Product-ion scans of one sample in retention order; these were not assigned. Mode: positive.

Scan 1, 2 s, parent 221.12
Product m/z;height
72.83;999
129.03;20
134.26;26
151.08;21
161.10;21
164.95;35
175.15;37
179.03;42
193.16;97
202.89;45
204.94;824
206.10;210
206.98;48
221.07;108

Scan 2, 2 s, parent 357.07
Product m/z;height
266.96;226
268.00;147
269.02;999
286.98;82
341.03;73

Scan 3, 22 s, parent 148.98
Product m/z;height
80.85;36
93.00;173
106.99;220
121.04;274
130.94;25
132.86;999
148.97;222

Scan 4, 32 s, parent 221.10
Product m/z;height
72.93;999
132.92;51
150.84;25
161.00;25
175.19;36
179.07;29
193.10;87
203.15;80
204.95;852
206.13;161
207.05;40
221.02;90

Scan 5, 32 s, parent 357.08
Product m/z;height
266.99;208
268.29;245
268.97;999
286.97;91
341.03;57

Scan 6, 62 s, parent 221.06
Product m/z;height
72.89;999
137.03;24
153.09;20
164.91;47
175.28;31
179.23;46
193.03;83
203.14;80
205.01;985
206.11;211
206.99;32
221.18;103

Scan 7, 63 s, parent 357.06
Product m/z;height
267.01;205
267.98;147
269.02;999
286.91;56
340.97;58

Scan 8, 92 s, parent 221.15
Product m/z;height
72.92;999
132.93;38
161.04;32
165.03;76
175.08;36
179.03;95
193.06;89
203.12;66
204.92;795
206.06;170
206.76;67
221.14;117

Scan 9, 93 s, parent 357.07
Product m/z;height
266.98;247
268.02;134
268.94;999
286.95;81
341.06;56

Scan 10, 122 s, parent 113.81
Product m/z;height
51.71;56
70.91;201
72.02;46
72.73;318
95.98;521
97.00;76
105.45;46
113.89;999

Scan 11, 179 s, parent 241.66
Product m/z;height
157.07;50
159.06;21
167.14;39
182.93;61
185.05;44
195.17;22
196.00;50
197.04;52
199.08;92
199.93;156
200.90;228
223.16;423
223.89;999
225.14;27
232.48;21
241.92;61

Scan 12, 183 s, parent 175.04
Product m/z;height
59.91;404
69.88;83
111.96;67
114.01;42
114.98;26
116.01;529
118.92;22
129.89;363
133.07;32
133.81;42
140.02;21
157.02;843
157.96;999
175.02;39

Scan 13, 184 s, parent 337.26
Product m/z;height
111.95;125
113.96;66
150.01;31
155.97;22
157.93;31
173.13;246
175.06;284
179.96;26
186.95;24
209.14;89
215.96;43
217.09;261
232.12;21
239.07;42
242.03;36
247.12;149
257.10;529
258.19;24
259.39;27
260.02;181
266.14;36
278.21;136
283.12;70
284.12;27
291.09;34
301.08;135
302.25;118
319.11;999

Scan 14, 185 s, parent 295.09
Product m/z;height
115.81;41
133.07;23
161.98;28
193.04;30
211.05;80
223.15;24
241.13;125
259.07;999
260.06;62
277.15;885

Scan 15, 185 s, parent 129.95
Product m/z;height
59.80;214
69.95;999
70.88;121
83.90;364
84.82;21
87.85;182
88.74;125
101.90;26
109.10;54
111.84;426
112.72;64
130.00;374

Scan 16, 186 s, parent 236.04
Product m/z;height
148.87;999
161.70;25
175.97;25
176.94;439
191.98;567
218.17;30

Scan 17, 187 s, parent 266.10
Product m/z;height
80.85;115
84.85;221
86.91;235
96.86;96
98.96;181
103.25;52
103.89;999
108.93;94
112.81;39
114.97;31
124.92;50
126.95;202
128.97;103
141.05;51
152.90;46
170.98;57
193.21;24
206.02;228
207.06;188
209.27;56
210.10;25
222.13;60
223.27;38
224.13;34
225.03;48
247.96;116
250.97;117
266.17;121

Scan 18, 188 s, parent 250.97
Product m/z;height
118.70;173
190.93;999
209.01;565
232.98;62
233.99;52

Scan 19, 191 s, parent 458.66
Product m/z;height
206.75;161
290.77;999
374.11;28
374.74;198

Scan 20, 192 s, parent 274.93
Product m/z;height
122.78;297
190.85;999
206.82;646

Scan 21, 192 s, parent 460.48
Product m/z;height
206.80;199
207.92;29
208.88;90
290.73;722
291.96;293
292.83;999
374.58;79
375.68;148
376.68;293

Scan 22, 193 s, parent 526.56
Product m/z;height
274.81;45
290.87;156
358.81;114
374.67;29
442.65;999

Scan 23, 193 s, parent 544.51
Product m/z;height
290.73;134
291.73;23
292.84;146
374.44;48
376.71;74
458.57;236
459.88;465
460.66;999

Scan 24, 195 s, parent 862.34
Product m/z;height
610.00;279
624.79;120
673.53;163
693.95;698
730.00;36
775.65;82
777.76;999
807.22;60
816.14;82

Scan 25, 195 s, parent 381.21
Product m/z;height
176.02;42
217.09;46
219.07;119
234.89;32
265.82;112
291.21;44
294.85;36
296.77;124
297.41;22
302.90;95
308.22;35
321.04;45
335.04;28
337.21;58
345.19;68
363.16;999
364.09;24

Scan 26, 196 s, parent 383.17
Product m/z;height
150.99;69
176.31;67
222.15;76
228.09;90
250.45;182
261.28;99
268.15;442
272.66;89
281.14;67
293.08;89
298.78;907
303.15;181
307.14;61
309.10;269
311.27;201
315.28;166
324.18;118
336.45;93
339.17;135
341.42;370
345.28;239
347.40;410
350.29;64
364.51;198
365.23;999
365.97;250
373.74;131
383.07;58

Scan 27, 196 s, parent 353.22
Product m/z;height
122.76;80
177.02;84
191.07;75
195.89;331
234.07;42
236.16;158
238.10;75
250.02;124
252.26;67
263.02;150
264.18;200
266.08;96
266.88;106
268.80;494
278.16;52
281.06;107
285.13;56
291.16;75
292.49;96
294.20;181
299.08;53
305.03;43
309.02;161
317.25;150
318.14;90
323.21;44
335.07;999
336.12;108

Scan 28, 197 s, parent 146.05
Product m/z;height
59.80;152
85.82;294
86.85;999
99.98;38
103.84;670
110.86;23
127.85;893
128.95;451
145.95;392

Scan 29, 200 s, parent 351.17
Product m/z;height
156.46;74
175.11;67
184.77;55
188.98;641
201.12;47
219.04;561
229.03;60
231.14;98
234.70;79
251.16;147
252.16;115
255.19;50
261.04;119
267.16;98
275.15;162
277.26;59
278.98;63
284.86;100
290.79;227
297.02;123
305.22;166
315.15;218
319.26;56
323.19;52
333.04;999
334.24;132
341.63;61
351.16;75

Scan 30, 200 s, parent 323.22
Product m/z;height
125.07;34
158.09;81
160.01;40
161.00;42
177.12;49
190.88;40
193.95;54
204.13;44
216.84;29
217.87;119
228.04;49
230.72;37
233.02;135
235.78;32
251.00;40
253.97;46
255.23;34
259.17;35
264.31;115
269.00;132
277.09;72
278.50;43
279.25;144
287.18;136
305.07;999
306.17;54
313.43;31
322.93;33

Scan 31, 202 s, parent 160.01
Product m/z;height
55.93;20
56.97;45
59.81;25
69.89;29
73.89;73
85.87;171
86.83;233
95.86;53
100.98;44
103.88;999
113.88;314
115.97;58
117.95;66
124.98;156
128.90;35
131.87;69
142.08;458
142.93;40
160.01;333

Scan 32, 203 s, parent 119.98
Product m/z;height
73.88;979
101.92;999
119.98;142

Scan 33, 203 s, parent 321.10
Product m/z;height
158.92;181
185.08;150
188.90;82
204.15;136
205.00;38
206.05;237
223.14;126
237.63;44
245.08;39
247.21;38
249.01;49
255.13;127
256.98;59
258.13;65
259.14;39
259.86;40
260.80;117
273.01;48
275.12;142
277.02;60
284.14;39
285.07;138
293.24;109
300.68;37
302.18;212
303.11;999
304.25;188
320.96;90

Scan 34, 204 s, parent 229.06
Product m/z;height
69.93;194
114.03;33
123.93;72
126.02;35
141.98;999
168.86;29
170.00;106
182.96;31
193.02;24
200.97;44
211.04;99
229.14;79

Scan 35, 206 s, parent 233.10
Product m/z;height
103.78;56
110.99;40
115.90;51
123.02;132
127.89;43
142.45;38
158.94;45
160.98;37
169.04;49
171.97;41
173.07;94
173.87;70
176.95;34
186.02;37
187.01;384
187.93;114
191.09;57
192.04;63
197.11;67
200.91;247
202.73;39
205.04;239
209.67;150
210.66;420
214.97;999
215.97;152
223.73;60
232.97;71

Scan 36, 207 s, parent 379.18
Product m/z;height
185.02;173
199.05;165
203.03;93
216.93;232
245.12;27
256.95;48
259.12;64
275.07;39
289.13;30
293.08;30
317.12;611
319.02;28
333.06;62
343.16;27
347.12;37
361.05;999

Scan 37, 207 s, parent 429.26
Product m/z;height
129.96;23
174.96;999
249.02;22
267.06;50
282.29;27
294.85;65
317.01;32
320.97;55
325.10;24
331.04;37
338.92;818
341.10;155
367.29;32
369.14;28
383.13;23
393.14;68
411.05;523
412.31;24

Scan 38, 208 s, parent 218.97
Product m/z;height
140.87;26
142.87;26
157.02;22
161.00;49
172.99;125
175.13;70
183.07;40
187.20;30
188.90;38
190.97;21
200.93;242
203.14;999
219.09;29

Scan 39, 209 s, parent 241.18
Product m/z;height
83.92;152
97.98;27
125.81;20
128.03;270
143.99;153
152.04;21
158.04;20
168.06;43
196.00;999
197.11;38
213.11;62
223.06;75
241.07;232

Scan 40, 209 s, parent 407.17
Product m/z;height
202.97;61
227.09;950
245.02;999
275.04;24
345.15;58
347.05;27
363.14;76
371.25;23
375.03;20
389.16;108

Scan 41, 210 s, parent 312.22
Product m/z;height
129.87;130
131.05;57
158.00;91
177.82;39
180.02;81
192.19;45
207.11;103
209.06;45
233.09;34
234.11;79
248.05;68
250.14;38
252.13;145
253.08;293
256.13;29
263.74;28
265.44;36
266.12;237
267.20;30
268.18;113
275.99;83
277.11;527
280.08;32
282.25;44
284.09;37
294.02;999
295.11;336
305.38;47

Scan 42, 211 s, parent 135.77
Product m/z;height
78.88;44
90.90;88
92.88;138
94.00;31
106.83;260
107.91;235
116.83;42
117.87;193
118.90;999
135.90;333

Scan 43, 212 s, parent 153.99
Product m/z;height
92.90;26
94.92;38
108.01;30
109.31;22
109.97;85
111.93;72
125.31;21
126.01;108
135.84;999
136.95;108
153.98;397

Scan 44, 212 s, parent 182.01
Product m/z;height
112.90;23
135.95;271
138.08;92
139.93;23
151.95;21
153.94;54
163.92;125
164.96;999

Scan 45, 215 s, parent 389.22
Product m/z;height
203.06;59
209.13;116
211.01;42
227.05;216
227.98;26
245.03;76
265.15;34
269.11;25
270.13;34
273.15;52
284.22;23
299.08;43
301.12;217
313.47;37
317.37;32
327.19;38
329.24;44
331.13;28
340.52;24
343.22;23
345.29;38
353.02;33
357.15;45
357.84;27
359.22;355
371.12;999
372.19;72
389.19;115

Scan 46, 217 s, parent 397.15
Product m/z;height
162.97;36
184.85;46
202.94;51
227.22;42
234.05;60
234.96;427
265.03;47
291.32;60
307.05;238
311.23;85
320.17;46
323.19;49
325.00;76
334.08;57
335.19;467
338.16;36
351.17;113
353.09;191
354.08;98
361.15;128
365.25;198
367.13;219
369.17;67
378.31;172
379.21;999
380.13;65
388.39;129
397.11;177

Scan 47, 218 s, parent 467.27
Product m/z;height
287.18;136
305.12;999
423.36;20
435.17;20
449.28;151
450.34;22

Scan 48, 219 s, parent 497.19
Product m/z;height
202.94;139
225.17;31
297.08;28
307.78;26
317.16;503
318.03;26
325.35;28
335.09;161
344.25;34
361.11;46
365.32;43
368.43;24
377.14;220
394.44;29
407.18;569
412.21;50
421.24;43
435.28;77
437.18;999
438.25;59
453.20;104
461.17;50
465.31;62
469.28;27
479.14;500
480.23;88
487.81;33
497.38;52

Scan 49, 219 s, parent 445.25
Product m/z;height
283.04;48
301.17;162
329.00;41
340.96;53
343.27;90
347.35;38
355.02;179
365.31;22
367.28;20
383.17;999
384.16;50
385.21;294
386.23;20
399.17;27
401.27;40
409.04;33
413.17;30
415.24;20
417.17;25
427.22;443
428.96;140
439.12;22

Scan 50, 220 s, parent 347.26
Product m/z;height
185.03;352
186.00;48
193.09;38
200.10;38
203.04;64
211.05;36
217.05;46
218.07;46
230.97;92
243.02;61
257.21;201
259.80;56
282.93;42
285.13;603
286.33;131
287.11;667
288.20;85
301.06;999
302.20;154
303.27;53
305.69;34
311.27;80
315.09;110
319.13;49
321.76;48
329.11;919
332.11;38
338.20;175

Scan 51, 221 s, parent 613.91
Product m/z;height
287.18;163
319.08;106
356.23;139
373.21;169
399.12;124
407.52;376
419.19;158
431.77;112
433.05;93
439.19;119
451.20;185
482.33;94
525.06;80
528.64;84
542.78;245
543.44;108
551.15;322
559.55;176
567.58;128
569.40;286
570.26;100
577.14;175
577.76;103
581.10;79
583.07;328
595.26;999
596.38;312
613.65;177

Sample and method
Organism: Actaea racemosa
MS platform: LTQ
Preparation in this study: Botanical extracts fractionated by chromatography, selected by DPPH antioxidant assay; LC-MS/MS on an LTQ instrument.
Method: LTQ LC-MS/MS
Material: aerial parts
Title: Incorporating LC-MS/MS Analysis and the Dereplication of Natural Product Samples into an Upper-Division Undergraduate Laboratory Course
Tags: Botanicals, Antioxidants
